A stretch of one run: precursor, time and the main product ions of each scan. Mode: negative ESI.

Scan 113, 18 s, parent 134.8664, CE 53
mass=68.9958, height=4
mass=99.9268, height=6
mass=134.8667, height=100

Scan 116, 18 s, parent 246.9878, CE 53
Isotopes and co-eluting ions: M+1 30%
mass=61.9884, height=100
mass=62.9855, height=11
mass=62.9927, height=3
mass=91.9900, height=4

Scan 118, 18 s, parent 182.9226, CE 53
mass=68.9958, height=100
mass=112.9871, height=30

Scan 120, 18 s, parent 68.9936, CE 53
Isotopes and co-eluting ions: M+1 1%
mass=69.0095, height=100

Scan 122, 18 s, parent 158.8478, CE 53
mass=68.9958, height=100
mass=81.8887, height=3
mass=91.9906, height=6
mass=112.9869, height=17
mass=158.8479, height=45

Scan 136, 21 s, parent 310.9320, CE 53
mass=68.9958, height=13
mass=79.9579, height=24
mass=82.9465, height=100
mass=91.9919, height=10
mass=119.0518, height=21
mass=126.9375, height=24
mass=144.8743, height=8
mass=183.0133, height=36

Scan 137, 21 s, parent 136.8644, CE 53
mass=80.9658, height=2
mass=91.9931, height=2
mass=92.9208, height=7
mass=93.0355, height=6
mass=99.9267, height=3
mass=129.0205, height=2
mass=136.8642, height=100

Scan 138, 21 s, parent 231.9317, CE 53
mass=55.9818, height=13
mass=61.9883, height=22
mass=68.9958, height=82
mass=69.9994, height=31
mass=91.9928, height=25
mass=99.9268, height=100
mass=218.9989, height=16

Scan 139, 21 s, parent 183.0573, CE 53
mass=68.9958, height=100
mass=112.9871, height=32

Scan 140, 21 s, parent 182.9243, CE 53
mass=68.9959, height=100
mass=112.9871, height=34

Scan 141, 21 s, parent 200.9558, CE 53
mass=55.9216, height=16
mass=59.4081, height=20
mass=59.4112, height=17
mass=61.6509, height=17
mass=63.7926, height=18
mass=68.9958, height=100
mass=91.9906, height=32
mass=95.7121, height=20
mass=101.3701, height=21
mass=187.6689, height=19

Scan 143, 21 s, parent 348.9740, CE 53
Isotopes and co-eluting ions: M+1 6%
mass=68.9959, height=100
mass=69.9993, height=20
mass=91.9891, height=6
mass=100.9754, height=3
mass=112.9871, height=20
mass=113.9907, height=10
mass=215.1608, height=3
mass=302.0096, height=3

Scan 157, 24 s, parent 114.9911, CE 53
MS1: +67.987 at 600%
mass=68.9958, height=100
mass=69.9992, height=3
mass=87.9832, height=4
mass=97.9325, height=14

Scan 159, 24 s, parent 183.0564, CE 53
mass=68.9959, height=100
mass=112.9871, height=34

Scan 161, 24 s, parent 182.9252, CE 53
mass=68.9959, height=100
mass=112.9871, height=31

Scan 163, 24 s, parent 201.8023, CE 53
mass=56.8926, height=7
mass=61.9885, height=9
mass=91.9933, height=17
mass=106.8831, height=8
mass=164.8372, height=100
mass=166.8342, height=27
mass=201.8037, height=32

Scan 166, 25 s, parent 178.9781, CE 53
mass=64.0778, height=6
mass=84.9913, height=100
mass=91.9894, height=8
mass=132.0335, height=7
mass=158.9523, height=13

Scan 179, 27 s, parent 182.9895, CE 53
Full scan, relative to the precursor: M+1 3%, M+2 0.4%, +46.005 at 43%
mass=68.9958, height=100
mass=112.9871, height=26

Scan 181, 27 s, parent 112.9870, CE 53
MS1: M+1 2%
mass=68.9959, height=100
mass=112.9870, height=4

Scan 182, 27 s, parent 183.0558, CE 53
mass=68.9959, height=100
mass=112.9871, height=53

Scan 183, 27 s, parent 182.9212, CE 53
mass=68.9958, height=100
mass=112.9870, height=48

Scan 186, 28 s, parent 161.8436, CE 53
mass=61.9884, height=17
mass=66.0685, height=12
mass=91.9866, height=14
mass=91.9920, height=44
mass=115.1385, height=17
mass=143.8670, height=55
mass=161.8434, height=100

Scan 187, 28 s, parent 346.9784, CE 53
mass=52.0134, height=10
mass=68.9962, height=16
mass=91.9886, height=16
mass=118.9941, height=100
mass=125.1377, height=14
mass=129.0630, height=14
mass=189.8438, height=15
mass=345.2695, height=15

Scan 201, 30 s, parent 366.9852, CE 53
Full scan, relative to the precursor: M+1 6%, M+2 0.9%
mass=68.9959, height=100
mass=112.9871, height=34
mass=182.9895, height=8

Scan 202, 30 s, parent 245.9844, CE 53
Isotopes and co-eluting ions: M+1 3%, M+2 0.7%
mass=61.9883, height=100

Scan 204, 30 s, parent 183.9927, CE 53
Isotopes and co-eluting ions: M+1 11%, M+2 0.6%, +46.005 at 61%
mass=68.9958, height=100
mass=69.9992, height=49
mass=112.9870, height=14
mass=113.9903, height=29

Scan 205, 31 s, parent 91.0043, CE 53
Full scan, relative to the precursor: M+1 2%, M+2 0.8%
mass=50.8824, height=77
mass=52.8179, height=87
mass=54.4190, height=74
mass=67.2224, height=86
mass=68.9573, height=100

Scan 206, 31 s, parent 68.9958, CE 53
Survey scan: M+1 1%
mass=55.3623, height=84
mass=55.3833, height=90
mass=56.8064, height=85
mass=60.6009, height=72
mass=61.3001, height=95
mass=64.8099, height=88
mass=67.0378, height=100

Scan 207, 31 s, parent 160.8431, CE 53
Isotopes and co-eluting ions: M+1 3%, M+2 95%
mass=160.8434, height=100
mass=160.8709, height=1

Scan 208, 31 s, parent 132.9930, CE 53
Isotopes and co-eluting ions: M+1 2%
mass=68.9959, height=100
mass=112.9871, height=20

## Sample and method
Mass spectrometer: Thermo Q Exactive Orbitrap
Study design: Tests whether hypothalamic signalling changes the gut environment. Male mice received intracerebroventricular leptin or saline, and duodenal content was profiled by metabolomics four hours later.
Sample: run type: blank
Project: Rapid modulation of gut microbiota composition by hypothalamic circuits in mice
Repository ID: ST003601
